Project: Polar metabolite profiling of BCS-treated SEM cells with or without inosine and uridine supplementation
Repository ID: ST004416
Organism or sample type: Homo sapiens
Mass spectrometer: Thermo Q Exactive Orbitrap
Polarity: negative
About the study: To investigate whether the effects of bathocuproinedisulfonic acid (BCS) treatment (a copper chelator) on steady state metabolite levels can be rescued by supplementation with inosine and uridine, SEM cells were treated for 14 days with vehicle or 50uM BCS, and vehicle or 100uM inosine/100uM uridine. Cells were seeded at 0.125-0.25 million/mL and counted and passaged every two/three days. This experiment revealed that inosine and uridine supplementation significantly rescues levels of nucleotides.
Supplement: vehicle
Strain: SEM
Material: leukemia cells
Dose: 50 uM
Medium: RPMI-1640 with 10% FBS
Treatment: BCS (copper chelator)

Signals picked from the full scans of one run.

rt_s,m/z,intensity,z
349,409.043,4.1e6,1
349,275.013,2.0e6,-
350,89.024,1.4e7,-
356,395.172,1.8e6,1
359,89.024,1.1e7,-
360,114.057,4.6e6,1
360,362.993,2.2e6,1
364,812.923,3.8e6,-
367,75.009,4.5e6,-
367,275.021,2.3e6,1
368,128.037,1.1e7,1
368,143.000,3.0e6,-
372,275.041,4.4e6,1
372,105.020,2.7e6,-
373,586.992,7.3e6,1
373,75.009,4.2e6,-
373,423.058,2.0e6,1
374,173.010,1.1e7,1
374,364.991,5.9e6,1
374,146.047,1.9e6,-
375,115.005,1.6e6,-
375,157.027,1.6e6,-
375,172.027,1.6e6,-
375,189.022,1.6e6,-
376,391.033,2.4e7,1
376,390.037,5.6e6,-
376,461.074,3.5e6,1
376,99.009,3.0e6,-
377,261.061,4.0e7,1
377,383.047,1.3e7,1
377,171.031,7.9e6,1
377,303.036,2.0e6,-
379,191.021,4.9e7,1
379,129.021,3.1e7,1
379,105.020,1.8e7,1
379,305.032,1.1e7,1
379,190.095,2.2e6,-
379,180.068,2.1e6,1
379,259.046,1.7e6,-
380,219.032,3.5e6,1
380,304.036,2.7e6,-
380,85.029,2.4e6,1
383,111.010,2.7e6,-
384,206.031,6.5e6,1
384,135.031,3.0e6,-
384,181.993,1.9e6,1
384,122.992,1.8e6,-
386,323.062,4.8e6,1
386,406.043,3.8e6,1
392,130.016,5.3e6,-
396,130.016,5.9e6,-
397,94.981,2.1e6,-
399,87.009,1.7e6,-
402,147.031,5.2e6,-
402,395.063,2.0e6,1
402,103.004,1.7e6,-
405,353.053,1.7e6,-
406,195.052,9.4e6,1
408,339.074,3.9e6,1
408,367.069,3.6e6,1
409,245.043,7.1e6,1
409,75.009,1.7e6,-
410,309.063,6.8e6,1
410,336.061,1.7e6,-
411,308.066,1.7e6,-
413,165.041,2.4e7,1
413,337.058,6.6e6,1
413,320.998,2.6e6,-
413,87.009,1.7e6,-
415,135.031,2.1e8,1
415,307.048,8.3e7,1
415,279.053,5.2e7,1
415,306.051,2.0e7,-
415,278.056,1.3e7,-
415,136.034,1.0e7,1
415,327.057,5.6e6,-
415,355.052,2.9e6,-
415,75.009,2.3e6,-
415,341.018,1.9e6,-
415,263.058,1.6e6,1
416,163.026,2.0e8,1
416,103.004,5.6e7,-
416,99.009,1.8e6,-
416,369.013,1.6e6,1
417,89.024,2.3e6,-
417,349.039,1.6e6,-
419,104.007,1.7e6,-
420,336.046,6.9e6,-
420,75.009,1.6e6,-
421,87.009,1.8e6,-
421,88.040,1.8e6,-
424,335.043,6.1e7,-
424,334.046,1.6e7,-
424,94.981,2.7e6,-
427,174.042,3.9e6,1
430,115.005,2.0e6,-
431,190.037,9.3e6,1
432,365.993,5.0e6,-
434,147.031,5.2e6,-
434,94.981,2.8e6,-
